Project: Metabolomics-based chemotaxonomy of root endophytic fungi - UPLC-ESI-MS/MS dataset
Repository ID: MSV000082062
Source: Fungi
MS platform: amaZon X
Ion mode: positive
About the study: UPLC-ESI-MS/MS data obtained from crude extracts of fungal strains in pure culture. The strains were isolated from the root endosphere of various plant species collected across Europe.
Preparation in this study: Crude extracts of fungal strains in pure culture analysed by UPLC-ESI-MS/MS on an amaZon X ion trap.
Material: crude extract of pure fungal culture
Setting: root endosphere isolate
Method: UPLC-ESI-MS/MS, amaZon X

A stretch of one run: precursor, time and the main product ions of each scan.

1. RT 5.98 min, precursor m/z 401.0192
• [381.164 100]
• [383.158 48]
• [243.044 48]
• [382.130 31]
• [341.120 27]
• [365.192 24]
• [363.119 22]
• [355.163 20]
• [353.156 17]
• [339.150 16]

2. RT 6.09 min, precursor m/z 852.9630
• [423.183 100]
• [451.106 36]
• [453.106 23]
• [706.436 18]
• [424.190 14]
• [707.396 7]
• [452.124 7]
• [405.185 5]
• [398.365 4]
• [369.141 3]

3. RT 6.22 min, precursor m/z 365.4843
• [347.156 100]
• [329.087 42]
• [305.149 36]
• [249.186 20]
• [323.189 19]
• [307.139 18]
• [287.077 16]
• [346.841 15]
• [273.021 15]
• [299.131 15]

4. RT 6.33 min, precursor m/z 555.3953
• [473.150 100]
• [420.117 73]
• [419.167 45]
• [491.175 35]
• [511.251 32]
• [538.018 32]
• [492.177 29]
• [537.069 24]
• [425.136 21]
• [535.905 19]

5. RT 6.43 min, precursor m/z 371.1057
• [353.144 100]
• [259.109 50]
• [354.153 17]
• [335.157 12]
• [217.109 11]
• [351.139 9]
• [293.111 8]
• [296.128 7]
• [260.097 7]
• [307.188 7]

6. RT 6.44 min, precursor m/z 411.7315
• [393.127 100]
• [395.134 31]
• [369.117 26]
• [394.139 22]
• [281.090 11]
• [349.163 10]
• [375.141 8]
• [351.152 8]
• [367.147 4]
• [315.158 4]

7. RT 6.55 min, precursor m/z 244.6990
• [215.121 100]
• [225.091 38]
• [201.078 21]
• [216.106 16]
• [227.098 15]
• [209.125 14]
• [199.138 13]
• [226.074 6]
• [197.102 4]
• [198.080 3]

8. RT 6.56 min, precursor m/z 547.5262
• [420.024 100]
• [285.126 35]
• [422.010 29]
• [421.004 19]
• [359.996 17]
• [460.032 12]
• [292.929 10]
• [286.082 7]
• [232.938 7]
• [362.023 6]

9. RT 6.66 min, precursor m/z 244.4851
• [215.102 100]
• [225.053 37]
• [201.112 12]
• [216.086 11]
• [197.122 8]
• [173.071 6]
• [226.128 6]
• [199.089 4]

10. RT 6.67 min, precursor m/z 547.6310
• [420.042 100]
• [422.013 41]
• [360.015 29]
• [421.026 22]
• [460.062 13]
• [362.001 12]
• [232.912 10]
• [292.939 9]
• [299.983 6]
• [462.084 5]

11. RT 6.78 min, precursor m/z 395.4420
• [377.150 100]
• [337.147 29]
• [349.181 22]
• [331.219 19]
• [378.183 17]
• [335.163 15]
• [243.098 15]
• [351.164 14]
• [359.109 13]
• [333.172 11]

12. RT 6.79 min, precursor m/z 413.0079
• [395.144 100]
• [393.143 75]
• [377.164 49]
• [367.173 29]
• [351.168 24]
• [375.160 20]
• [333.203 19]
• [349.185 18]
• [394.172 17]
• [353.100 13]

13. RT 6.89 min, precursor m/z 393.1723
• [376.089 100]
• [377.121 27]
• [378.111 18]
• [293.067 9]
• [375.111 8]
• [335.093 5]
• [321.069 4]
• [334.104 4]
• [294.107 4]
• [379.147 4]

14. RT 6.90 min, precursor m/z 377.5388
• [359.146 100]
• [331.155 75]
• [349.172 35]
• [317.140 33]
• [319.112 33]
• [361.163 27]
• [301.169 18]
• [360.168 18]
• [291.152 17]
• [333.193 15]

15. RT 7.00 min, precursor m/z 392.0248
• [373.142 100]
• [376.097 93]
• [378.082 53]
• [293.081 49]
• [331.169 36]
• [345.137 35]
• [349.131 31]
• [333.126 20]
• [307.116 20]
• [374.121 18]

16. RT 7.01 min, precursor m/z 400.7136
• [383.153 100]
• [381.200 85]
• [363.181 61]
• [382.135 25]
• [365.179 24]
• [321.141 23]
• [345.134 18]
• [353.169 18]
• [355.195 16]
• [229.133 14]

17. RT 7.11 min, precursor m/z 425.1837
• [407.209 100]
• [408.193 27]
• [405.204 12]
• [285.090 8]
• [409.198 6]
• [281.118 6]

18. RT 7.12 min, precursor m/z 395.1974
• [377.171 100]
• [349.155 51]
• [335.204 40]
• [375.139 29]
• [333.149 24]
• [331.206 23]
• [317.162 22]
• [243.114 21]
• [359.090 20]
• [353.093 20]

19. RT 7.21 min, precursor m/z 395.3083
• [377.160 100]
• [349.173 34]
• [335.175 28]
• [243.100 28]
• [337.176 28]
• [378.161 25]
• [333.183 22]
• [331.181 21]
• [359.232 20]
• [241.163 17]

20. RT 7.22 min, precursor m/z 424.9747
• [407.186 100]
• [405.142 74]
• [408.197 30]
• [406.207 29]
• [285.109 18]
• [379.136 13]
• [361.153 5]
• [423.123 4]
• [363.222 4]
• [381.226 4]

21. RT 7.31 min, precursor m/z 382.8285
• [365.182 100]
• [325.141 67]
• [283.147 61]
• [223.148 50]
• [363.123 38]
• [347.147 25]
• [323.130 24]
• [305.203 20]
• [261.106 19]
• [307.119 18]

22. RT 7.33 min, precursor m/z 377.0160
• [357.120 100]
• [329.190 65]
• [347.148 56]
• [315.152 39]
• [331.181 38]
• [359.176 33]
• [358.174 31]
• [333.149 25]
• [317.125 20]
• [316.163 19]

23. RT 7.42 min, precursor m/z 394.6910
• [375.164 100]
• [377.157 48]
• [357.117 29]
• [347.190 26]
• [376.139 22]
• [333.118 18]
• [287.176 18]
• [315.126 13]
• [358.153 12]
• [351.193 11]

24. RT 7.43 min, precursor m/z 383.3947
• [365.173 100]
• [367.229 30]
• [363.132 21]
• [337.236 15]
• [323.138 15]
• [353.183 14]
• [243.095 14]
• [366.214 13]
• [347.205 12]
• [349.174 12]

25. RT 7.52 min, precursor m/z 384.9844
• [367.190 100]
• [365.213 26]
• [368.264 25]
• [349.218 17]
• [339.209 14]
• [337.158 9]
• [321.170 8]
• [231.074 8]
• [225.143 8]
• [366.173 7]

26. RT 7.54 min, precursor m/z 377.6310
• [359.135 100]
• [331.140 60]
• [335.175 50]
• [333.161 48]
• [319.150 36]
• [317.140 34]
• [315.228 28]
• [360.151 27]
• [293.141 26]
• [349.207 25]

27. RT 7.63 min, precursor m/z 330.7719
• [284.221 100]
• [266.259 51]
• [312.226 42]
• [285.240 18]
• [267.277 11]
• [313.219 10]
• [241.167 6]
• [268.250 3]
• [314.196 3]

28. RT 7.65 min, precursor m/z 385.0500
• [365.170 100]
• [367.204 99]
• [366.169 32]
• [349.191 29]
• [339.182 18]
• [347.172 17]
• [273.160 14]
• [337.229 12]
• [305.200 12]
• [325.154 11]

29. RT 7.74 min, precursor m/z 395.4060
• [377.167 100]
• [349.209 67]
• [243.112 58]
• [335.179 46]
• [331.175 42]
• [307.210 41]
• [291.101 37]
• [359.174 34]
• [289.161 28]
• [293.156 25]

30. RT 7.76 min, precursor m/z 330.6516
• [284.213 100]
• [266.213 53]
• [312.236 31]
• [313.202 31]
• [285.230 16]
• [314.188 13]
• [261.121 12]
• [267.212 11]
• [275.070 11]
• [288.156 8]
